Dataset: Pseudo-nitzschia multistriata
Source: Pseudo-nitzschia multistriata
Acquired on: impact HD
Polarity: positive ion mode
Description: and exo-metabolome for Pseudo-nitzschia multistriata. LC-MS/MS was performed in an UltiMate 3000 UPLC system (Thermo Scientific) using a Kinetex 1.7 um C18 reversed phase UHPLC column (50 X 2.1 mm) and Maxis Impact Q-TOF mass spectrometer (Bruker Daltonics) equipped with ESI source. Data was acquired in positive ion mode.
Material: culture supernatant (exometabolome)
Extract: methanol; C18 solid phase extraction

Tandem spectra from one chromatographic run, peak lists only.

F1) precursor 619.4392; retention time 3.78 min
619.439:100 540.003:13 477.984:5 558.013:5 393.962:3 475.987:3 455.980:2 415.964:2 413.969:2 481.199:1 351.946:1 541.005:1 331.943:1 133.051:1 457.976:1 617.425:1 125.954:1 289.925:1

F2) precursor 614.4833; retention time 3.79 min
133.050:100 89.015:62 177.083:42 415.245:23 481.198:12 611.347:11 221.116:9 371.214:9 416.249:7 269.080:6 349.261:6 134.053:5 323.225:5 345.213:5 612.344:5 175.069:5 178.091:4 239.125:4

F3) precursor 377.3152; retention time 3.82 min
89.016:100 195.096:83 133.050:79 151.063:17 177.084:16 196.100:9 107.030:6 90.019:5 134.053:3 255.213:3 178.087:2 100.070:2

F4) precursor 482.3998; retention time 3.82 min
133.050:100 89.015:75 177.083:41 283.158:34 239.126:12 85.056:9 107.029:9 465.365:8 119.046:8 183.183:7 195.098:7 171.071:7 117.030:7 284.160:7 134.054:6 479.336:6 221.113:4 151.064:4

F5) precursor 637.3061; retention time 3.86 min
581.242:100 525.177:42 393.077:41 337.010:37 582.246:34 637.306:25 526.180:12 469.112:9 147.083:9 394.080:7 583.247:6 239.025:5 338.013:4 295.093:3 527.183:3 470.117:2

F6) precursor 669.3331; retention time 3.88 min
133.050:100 89.016:41 459.275:39 177.083:38 369.170:15 669.341:12 667.413:9 415.247:8 221.114:7 557.205:7 613.259:6 404.254:6 313.102:6 283.155:6 184.047:5 460.279:5 180.996:5 107.030:5

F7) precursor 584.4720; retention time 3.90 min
133.050:100 89.016:48 371.217:46 177.083:40 368.341:9 327.188:9 372.220:8 221.115:7 134.053:6 283.158:6 311.280:3 178.087:3 239.129:3 90.019:3 581.361:2 195.095:2

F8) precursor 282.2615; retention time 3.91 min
282.262:100 71.997:39 128.070:22 114.052:20 100.034:12 156.106:11 142.089:10 228.211:9 107.046:7 170.125:7 93.026:6 111.041:5 83.041:5 184.142:5 81.024:5 135.082:5 97.021:4 240.248:4

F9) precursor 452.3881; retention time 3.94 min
133.050:100 89.015:80 239.127:48 195.096:21 151.064:15 177.083:13 134.053:6 369.284:6 240.131:5 107.029:5 90.020:5 221.119:3

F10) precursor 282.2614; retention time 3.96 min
282.262:100 71.996:77 114.052:29 128.071:22 142.088:18 100.034:12 156.106:12 134.061:9 170.124:9 198.159:5 212.176:4 184.141:4 240.246:4 95.043:3 97.059:3 226.195:3 73.000:3 83.039:3

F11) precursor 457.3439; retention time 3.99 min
457.343:100 142.088:10 455.327:7 160.102:6 343.135:3 143.088:1 261.111:1 285.221:1 117.032:1 455.273:1 109.024:1 454.289:1 325.148:1 123.005:1 133.064:1 95.043:1 123.042:1 193.052:1

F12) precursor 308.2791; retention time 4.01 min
228.209:100 71.996:43 308.279:34 114.053:21 128.070:19 142.089:19 156.106:15 229.215:9 100.034:9 109.062:8 95.043:8 170.124:7 83.041:5 147.022:5 226.194:5 97.059:4 123.080:4 184.140:4

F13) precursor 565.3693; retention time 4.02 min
565.369:100 283.245:10 563.390:10 284.248:3 119.048:1 310.297:1 137.023:1 563.255:1 563.287:1 365.180:1 181.054:1 282.261:1 184.047:1 563.465:1 123.004:1 562.364:1 383.200:1 267.060:1

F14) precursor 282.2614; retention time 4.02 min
282.262:100 269.043:76 255.025:71 71.995:49 157.068:43 114.052:41 238.022:38 123.045:34 156.106:29 128.070:28 185.103:28 102.051:26 97.059:24 241.013:24 143.053:23 93.027:22 100.031:21 109.060:20

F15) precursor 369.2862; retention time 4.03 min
369.286:100 209.053:26 310.297:20 228.210:19 308.278:14 95.042:11 123.080:10 243.152:10 237.087:10 107.046:9 128.015:9 81.025:8 109.061:8 181.054:7 367.226:7 86.014:7 159.084:7 299.046:6

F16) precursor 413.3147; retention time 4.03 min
413.315:100 411.298:11 206.094:8 262.162:4 209.054:3 95.043:2 123.003:2 109.061:2 223.073:2 373.250:2 115.036:2 123.042:2 411.230:2 135.045:2 411.189:1 145.066:1 121.027:1 410.369:1

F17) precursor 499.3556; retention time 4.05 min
499.356:100 358.204:7 144.047:6 280.153:3 192.111:3 497.348:2 119.046:1 497.290:1 227.106:1 123.005:1 117.031:1 133.049:1 359.208:1 133.064:1 109.061:1 496.293:1 121.026:1 121.065:1

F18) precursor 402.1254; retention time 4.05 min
119.047:100 167.964:51 399.292:38 283.246:37 91.011:31 399.268:21 400.300:17 284.040:15 390.210:14 117.031:14 169.957:12 105.028:12 123.045:9 121.064:9 97.023:8 144.046:8 193.070:8 157.071:8

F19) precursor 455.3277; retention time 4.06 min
455.327:100 453.352:8 119.044:6 337.164:6 237.086:5 209.052:5 336.159:4 100.069:4 341.123:4 137.096:4 123.044:4 109.061:4 251.103:4 117.031:4 163.042:3 453.235:3 453.203:3 267.095:3

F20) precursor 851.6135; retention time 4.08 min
851.611:100 849.595:17 437.317:4 496.172:2 434.149:2 173.127:2 113.021:1 117.053:1 848.635:1 438.319:1 435.151:1 115.074:1 193.053:1 707.445:1 123.004:1 497.190:1 89.014:1 335.208:1

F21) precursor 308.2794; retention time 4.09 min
228.209:100 308.278:17 71.996:17 229.210:9 95.042:8 114.053:8 83.041:8 128.071:7 109.061:6 156.105:5 142.090:5 81.025:4 170.126:4 142.902:4 97.057:4 97.022:4 306.203:3 306.144:3

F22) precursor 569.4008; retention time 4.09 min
569.400:100 567.325:4 284.275:3 117.016:3 355.270:2 119.048:2 567.385:2 123.044:2 285.279:2 267.102:1 237.087:1 105.028:1 123.004:1 152.044:1 209.055:1 217.087:1 247.142:1 311.134:1

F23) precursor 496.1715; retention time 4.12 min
119.047:100 494.562:61 378.087:32 86.999:32 117.030:30 133.049:27 91.012:27 493.270:25 137.020:23 496.170:21 195.096:19 89.016:18 246.127:18 121.061:17 221.023:17 181.056:17 494.332:16 262.103:15

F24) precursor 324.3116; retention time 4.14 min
242.226:100 243.229:16 324.312:12 284.277:6 102.049:3 88.031:3

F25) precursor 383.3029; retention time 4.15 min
284.276:100 383.303:20 285.281:19 302.233:7 109.062:5 381.285:5 343.118:5 257.207:4 175.118:3 105.030:3 133.065:2 102.087:2 121.065:2 98.945:2 179.075:2

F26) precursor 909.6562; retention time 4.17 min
909.656:100 907.640:7 173.125:1 309.260:1

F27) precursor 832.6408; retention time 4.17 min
133.051:100 89.015:45 177.082:36 832.642:34 313.296:26 117.053:17 221.118:16 815.616:11 310.295:10 324.315:9 445.347:8 225.232:7 155.149:7 311.117:6 311.297:6 119.048:6 134.051:6 429.280:6

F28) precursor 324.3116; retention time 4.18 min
242.226:100 324.312:14 243.229:14 102.050:4 88.031:3

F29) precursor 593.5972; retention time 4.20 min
310.295:100 284.277:98 311.298:21 285.281:21 128.070:2

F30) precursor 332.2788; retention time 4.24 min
332.280:100 94.023:86 104.994:11 226.195:7 114.052:7 91.010:7 95.007:6 71.997:6 330.206:6 111.078:5 93.026:5 271.224:5 109.024:5 167.962:5 159.049:5 277.127:4 143.037:4 67.005:4
